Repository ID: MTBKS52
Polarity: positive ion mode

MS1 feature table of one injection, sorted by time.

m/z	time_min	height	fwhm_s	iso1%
639.179	5.18	8.1e1	3	-
588.315	5.18	3.3e1	3	-
656.165	5.19	2.1e1	4	-
535.277	5.20	5.8e1	3	-
433.248	5.21	6.9e1	4	-
433.109	5.21	5.4e1	4	-
130.962	5.21	4.9e1	12	-
253.188	5.21	4.2e1	4	-
509.139	5.21	3.0e1	4	-
775.218	5.21	1.8e1	6	-
177.053	5.22	2.1e1	6	-
207.060	5.23	3.7e1	3	-
565.144	5.23	2.3e1	7	-
209.146	5.23	1.8e1	4	-
112.014	5.24	1.9e1	16	-
130.964	5.26	5.3e1	17	-
186.953	5.26	4.1e1	8	-
163.038	5.28	2.6e1	4	-
592.045	5.29	7.1e1	3	-
525.116	5.29	5.4e1	3	30
1041.181	5.29	3.6e1	4	-
757.190	5.29	2.6e1	11	-
522.240	5.29	2.6e1	6	-
1499.361	5.29	1.7e1	3	-
1007.232	5.30	5.4e1	4	53
1017.232	5.30	2.2e1	4	-
1501.285	5.30	1.8e1	3	-
1023.168	5.30	1.8e1	4	-
984.227	5.30	1.8e1	3	-
639.155	5.31	2.0e1	4	-
983.235	5.31	1.9e1	4	-
541.103	5.31	1.6e1	2	-
633.082	5.33	3.3e1	2	-
509.122	5.33	2.0e1	4	-
515.137	5.34	7.4e1	4	-
787.196	5.34	4.3e1	4	-
409.163	5.35	3.4e1	3	-
416.259	5.35	3.1e1	4	-
149.130	5.35	1.7e1	4	-
137.093	5.36	2.5e1	4	-
